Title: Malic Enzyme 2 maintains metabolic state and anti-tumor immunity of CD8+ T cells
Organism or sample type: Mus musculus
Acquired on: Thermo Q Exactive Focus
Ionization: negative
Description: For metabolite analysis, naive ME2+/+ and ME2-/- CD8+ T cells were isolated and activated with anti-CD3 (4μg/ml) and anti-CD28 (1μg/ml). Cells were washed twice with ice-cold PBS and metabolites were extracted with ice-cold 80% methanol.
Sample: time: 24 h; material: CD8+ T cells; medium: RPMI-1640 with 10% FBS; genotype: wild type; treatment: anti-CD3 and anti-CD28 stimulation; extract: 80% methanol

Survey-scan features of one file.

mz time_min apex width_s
664.818 14.61 5.6e5 7
305.069 14.63 2.1e6 6
186.939 14.63 1.9e6 7
544.858 14.63 1.8e6 6
446.881 14.63 1.7e6 8
522.877 14.63 1.7e6 9
790.784 14.63 1.6e6 5
686.799 14.63 1.6e6 6
242.965 14.63 1.5e6 15
470.822 14.63 1.5e6 6
525.839 14.63 1.4e6 6
468.992 14.63 1.3e6 3
670.825 14.63 1.2e6 7
372.928 14.63 1.0e6 10
626.862 14.63 1.0e6 7
599.897 14.63 9.6e5 6
812.850 14.63 9.4e5 7
517.894 14.63 9.0e5 8
566.924 14.63 8.8e5 10
366.920 14.63 8.2e5 12
454.868 14.63 6.6e5 5
648.927 14.63 6.6e5 9
242.882 14.63 5.8e5 12
552.825 14.63 5.6e5 6
413.867 14.63 5.2e5 5
344.933 14.63 5.1e5 8
574.890 14.65 2.0e6 7
655.110 14.65 2.0e6 7
834.832 14.65 1.9e6 6
558.895 14.65 1.5e6 6
752.829 14.65 1.5e6 7
454.931 14.65 1.4e6 15
322.951 14.65 1.4e6 12
342.979 14.65 1.2e6 12
508.939 14.65 1.2e6 8
439.023 14.65 1.1e6 6
536.871 14.65 9.5e5 6
316.060 14.65 8.3e5 5
487.925 14.65 7.5e5 7
539.917 14.65 7.1e5 8
544.942 14.65 6.8e5 13
626.945 14.65 3.8e5 10
580.919 14.67 1.3e6 10
426.936 14.67 1.3e6 13
640.898 14.67 1.2e6 6
112.986 14.67 1.2e6 28
656.893 14.67 1.2e6 9
610.929 14.67 1.1e6 7
143.992 14.67 1.0e6 7
569.928 14.67 9.7e5 10
916.835 14.67 9.7e5 6
796.877 14.67 9.3e5 12
509.994 14.67 6.7e5 6
681.858 14.67 6.0e5 5
759.095 14.67 4.6e5 5
738.897 14.67 3.9e5 7
536.934 14.69 1.8e6 17
618.937 14.69 1.7e6 17
596.955 14.69 1.6e6 17
590.942 14.69 1.5e6 10
938.901 14.69 1.3e6 13
154.028 14.69 1.3e6 6
236.031 14.69 1.1e6 7
685.935 14.69 1.1e6 13
584.943 14.69 1.0e6 10
621.920 14.69 9.5e5 13
703.923 14.69 9.2e5 8
570.946 14.69 9.2e5 16
591.910 14.69 9.0e5 8
662.922 14.69 8.4e5 13
340.016 14.69 8.3e5 8
78.960 14.69 8.1e5 12
651.931 14.69 7.0e5 7
529.945 14.69 6.7e5 7
254.927 14.69 6.6e5 9
755.915 14.69 5.9e5 6
232.966 14.69 5.3e5 10
259.971 14.71 2.1e6 7
673.954 14.71 2.1e6 15
633.956 14.71 1.9e6 17
141.040 14.71 1.5e6 15
341.974 14.71 1.5e6 7
509.948 14.71 1.3e6 6
738.917 14.71 1.3e6 14
141.007 14.71 9.2e5 24
726.937 14.71 8.8e5 18
574.953 14.71 7.7e5 10
155.002 14.71 6.0e5 16
505.897 14.71 5.8e5 6
775.954 14.71 5.5e5 7
692.934 14.71 5.1e5 8
631.948 14.73 2.0e6 7
672.945 14.73 1.8e6 21
311.985 14.73 1.5e6 6
694.006 14.73 1.3e6 7
281.953 14.73 9.9e5 6
208.000 14.73 8.8e5 7
656.914 14.73 7.8e5 15
543.942 14.73 6.7e5 9
707.948 14.73 5.7e5 14
754.949 14.75 1.9e6 24
736.016 14.75 1.9e6 7
713.951 14.75 1.7e6 6
818.020 14.75 1.6e6 6
363.956 14.75 1.4e6 6
612.002 14.75 1.3e6 7
529.999 14.75 1.2e6 9
393.988 14.75 1.0e6 7
900.023 14.75 9.7e5 7
447.996 14.75 8.3e5 7
864.946 14.75 6.1e5 18
878.879 14.75 5.4e5 12
70.328 14.75 5.2e5 18
608.947 14.75 4.8e5 6
690.950 14.75 4.7e5 8
902.924 14.77 1.6e6 8
715.960 14.77 1.5e6 21
582.968 14.77 1.4e6 7
820.964 14.77 1.4e6 23
611.948 14.77 1.3e6 3
767.938 14.77 1.2e6 7
633.454 14.77 9.0e5 10
737.468 14.77 8.5e5 7
644.933 14.77 8.3e5 7
665.473 14.77 8.1e5 13
448.969 14.77 8.1e5 30
320.997 14.77 6.9e5 14
849.941 14.77 6.6e5 13
706.474 14.77 5.4e5 10
918.955 14.79 1.5e6 20
623.970 14.79 1.4e6 23
705.973 14.79 1.4e6 13
700.940 14.79 1.4e6 24
292.011 14.79 1.3e6 39
693.951 14.79 1.0e6 14
801.973 14.79 9.1e5 15
116.973 14.79 8.6e5 18
903.467 14.79 8.2e5 23
825.977 14.79 7.1e5 11
645.978 14.79 5.8e5 8
652.949 14.80 1.2e6 13
731.014 14.80 1.1e6 18
539.960 14.80 8.7e5 13
661.970 14.80 7.5e5 30
764.976 14.80 6.0e5 34
754.973 14.80 5.7e5 8
697.958 14.82 2.1e6 17
836.952 14.82 1.9e6 21
779.961 14.82 1.7e6 31
820.921 14.82 1.4e6 16
782.943 14.82 1.2e6 18
592.453 14.82 1.2e6 5
842.975 14.82 9.6e5 21
674.456 14.82 8.8e5 17
586.975 14.82 8.0e5 8
657.962 14.82 6.9e5 14
717.954 14.82 6.2e5 11
758.955 14.82 5.7e5 17
387.010 14.84 1.4e6 13
305.011 14.84 1.3e6 9
821.464 14.84 1.3e6 16
637.968 14.84 1.2e6 14
809.483 14.84 1.1e6 34
734.952 14.84 9.8e5 17
919.960 14.84 9.4e5 24
739.461 14.84 9.3e5 28
750.940 14.84 9.2e5 21
866.978 14.84 9.0e5 33
984.926 14.84 8.9e5 16
850.483 14.84 8.9e5 11
621.961 14.84 8.8e5 15
773.496 14.84 7.1e5 17
143.108 14.84 7.1e5 301
830.951 14.84 6.2e5 9
682.974 14.84 5.9e5 15
698.460 14.84 5.7e5 10
223.023 14.86 2.1e6 9
426.023 14.86 2.0e6 8
755.957 14.86 1.4e6 15
604.476 14.86 1.1e6 8
645.477 14.86 1.1e6 32
615.954 14.86 1.1e6 15
505.989 14.86 1.0e6 9
577.011 14.86 7.1e5 34
791.941 14.86 6.7e5 22
387.049 14.86 4.9e5 8
299.007 14.88 1.7e6 37
760.972 14.88 1.4e6 15
562.972 14.88 1.3e6 34
545.017 14.88 1.2e6 37
789.991 14.88 1.1e6 18
735.939 14.88 1.1e6 22
808.940 14.88 1.0e6 5
943.967 14.88 1.0e6 18
832.943 14.88 8.7e5 29
141.061 14.88 8.1e5 17
798.964 14.88 7.6e5 10
854.955 14.88 7.6e5 16
276.992 14.88 7.4e5 33
643.486 14.88 7.3e5 8
879.965 14.88 7.2e5 32
693.978 14.88 7.0e5 13
82.004 14.88 6.6e5 17
142.996 14.88 5.8e5 21
263.476 14.90 1.9e6 8
861.964 14.90 1.8e6 11
485.004 14.90 1.3e6 24
713.960 14.90 9.8e5 14
961.969 14.90 7.6e5 26
817.942 14.90 6.8e5 21
946.950 14.90 5.8e5 13
552.955 14.90 4.9e5 17
387.040 14.92 1.9e6 28
664.971 14.92 1.4e6 22
264.016 14.92 1.1e6 40
966.961 14.92 9.2e5 21
390.034 14.92 7.9e5 34
746.974 14.92 7.9e5 14
609.961 14.92 6.2e5 7
686.979 14.92 5.9e5 15
732.494 14.92 5.2e5 7
130.087 14.92 4.6e5 14
947.034 14.94 1.3e6 32
725.988 14.94 8.3e5 37
972.986 14.94 7.3e5 24
608.989 14.94 6.1e5 11
142.019 14.94 5.9e5 21
429.024 14.94 5.9e5 21
848.494 14.94 4.0e5 9
849.983 14.96 2.0e6 36
396.973 14.96 1.9e6 46
890.984 14.96 1.6e6 20
649.990 14.96 1.3e6 36
768.481 14.96 1.1e6 24
838.501 14.96 1.1e6 34
902.965 14.96 1.1e6 16
862.465 14.96 1.0e6 21
719.970 14.96 9.8e5 25
345.009 14.96 6.3e5 13
686.520 14.96 5.9e5 7
621.026 14.96 5.1e5 7
561.982 14.96 4.4e5 9
168.043 14.98 1.9e6 10
456.018 14.98 1.9e6 37
428.069 14.98 1.7e6 10
686.479 14.98 1.3e6 25
141.007 14.98 9.4e5 32
143.024 14.98 8.1e5 29
709.023 14.98 7.9e5 31
720.013 14.98 7.6e5 23
347.021 14.98 7.0e5 38
813.017 14.98 6.6e5 9
427.010 14.98 6.0e5 28
582.826 14.98 4.1e5 7
381.010 15.00 1.6e6 38
807.992 15.00 9.0e5 26
223.027 15.00 8.9e5 29
721.961 15.00 8.5e5 26
346.065 15.00 6.6e5 6
731.951 15.00 6.1e5 8
138.020 15.00 5.2e5 74
703.029 15.00 5.1e5 12
669.981 15.00 4.9e5 11
390.002 15.00 4.2e5 7
141.023 15.02 1.7e6 7
510.072 15.02 1.6e6 12
242.080 15.02 1.4e6 11
592.075 15.02 1.3e6 10
756.082 15.02 1.0e6 10
674.078 15.02 9.8e5 9
472.038 15.02 7.5e5 30
620.968 15.02 5.8e5 18
938.974 15.02 5.1e5 6
248.997 15.03 9.0e5 46
657.459 15.03 7.3e5 6
422.994 15.03 6.6e5 22
504.944 15.05 7.8e5 16
836.976 15.05 4.5e5 10
305.043 15.05 4.5e5 16
669.480 15.07 1.4e6 37
963.054 15.07 9.2e5 19
440.999 15.07 7.5e5 38
896.501 15.07 7.0e5 6
171.103 15.07 6.8e5 10
96.757 15.07 5.8e5 31
606.972 15.07 5.7e5 17
129.006 15.07 3.7e5 9
463.013 15.09 1.8e6 38
860.996 15.09 1.5e6 37
179.038 15.09 1.2e6 46
88.561 15.09 1.1e6 21
781.005 15.09 1.1e6 21
526.927 15.09 7.5e5 15
141.061 15.09 7.4e5 18
948.981 15.09 7.0e5 18
838.000 15.11 1.9e6 28
741.006 15.11 1.4e6 29
833.487 15.11 1.2e6 13
702.972 15.11 1.2e6 14
803.964 15.11 1.1e6 22
388.023 15.11 9.5e5 38
802.955 15.11 9.2e5 31
628.479 15.11 8.6e5 32
907.980 15.11 7.3e5 22
955.947 15.11 6.9e5 10
100.334 15.11 6.5e5 14
732.495 15.11 6.4e5 17
548.908 15.11 5.6e5 10
912.996 15.11 5.4e5 8
76.256 15.11 5.4e5 23
676.994 15.11 5.4e5 13
856.972 15.11 4.8e5 16
931.985 15.13 1.2e6 37
587.000 15.13 9.1e5 21
686.019 15.15 1.8e6 18
797.499 15.15 1.5e6 25
843.018 15.15 1.4e6 14
616.498 15.15 1.4e6 28
586.976 15.15 1.4e6 11
813.997 15.15 1.3e6 17
769.026 15.15 1.1e6 14
925.021 15.15 1.0e6 18
494.997 15.15 8.3e5 36
973.532 15.15 7.7e5 23
674.981 15.15 7.0e5 10
843.519 15.15 6.9e5 10
949.524 15.15 5.6e5 16
943.000 15.15 5.4e5 23
804.465 15.15 4.7e5 26
888.992 15.17 2.1e6 33
772.994 15.17 1.8e6 28
955.990 15.17 1.5e6 18
504.997 15.17 1.5e6 29
896.000 15.17 1.2e6 21
797.545 15.17 1.1e6 19
82.111 15.17 1.1e6 36
223.028 15.17 9.9e5 11
143.024 15.17 9.0e5 13
329.988 15.17 8.8e5 15
830.991 15.17 7.4e5 11
410.980 15.17 6.3e5 17
283.029 15.17 6.1e5 19
707.987 15.17 5.8e5 17
604.476 15.17 5.6e5 15
798.002 15.17 5.4e5 11
142.013 15.17 5.2e5 15
914.988 15.19 2.1e6 18
751.483 15.19 1.8e6 15
885.967 15.19 1.4e6 6
761.014 15.19 1.3e6 15
576.999 15.19 1.3e6 17
905.013 15.19 1.1e6 29
743.974 15.19 1.1e6 19
945.012 15.19 9.8e5 16
913.040 15.19 8.8e5 22
551.060 15.19 8.5e5 14
605.005 15.19 8.2e5 34
635.993 15.19 7.9e5 28
874.990 15.19 7.0e5 13
305.098 15.19 6.1e5 38
117.258 15.19 5.2e5 22
768.523 15.21 2.0e6 24
690.991 15.21 2.0e6 13
881.052 15.21 1.5e6 25
495.007 15.21 1.5e6 44
710.482 15.21 1.4e6 36
802.016 15.21 1.3e6 13
73.000 15.21 1.2e6 36
915.490 15.21 1.1e6 16
673.029 15.21 1.1e6 36
970.995 15.21 1.0e6 24
784.975 15.21 8.5e5 34
358.996 15.21 8.3e5 13
845.968 15.21 8.2e5 33
533.991 15.21 7.4e5 19
744.516 15.21 4.4e5 13
755.996 15.23 2.1e6 17
944.511 15.23 1.8e6 18
305.034 15.23 1.8e6 33
986.014 15.23 1.6e6 19
702.028 15.23 1.5e6 31
973.030 15.23 1.5e6 21
961.002 15.23 1.4e6 9
908.522 15.23 1.4e6 10
627.019 15.23 1.2e6 30
920.504 15.23 9.9e5 17
141.026 15.23 9.4e5 18
884.521 15.23 8.9e5 15
686.520 15.23 8.0e5 18
157.124 15.23 7.9e5 503
223.013 15.23 7.4e5 7
956.492 15.23 7.4e5 18
304.950 15.23 6.5e5 39
801.973 15.23 4.9e5 11
233.155 15.23 3.8e5 13
961.551 15.24 1.4e6 13
112.986 15.24 1.3e6 10
469.049 15.24 1.2e6 36
469.009 15.24 1.1e6 26
645.017 15.24 9.2e5 29
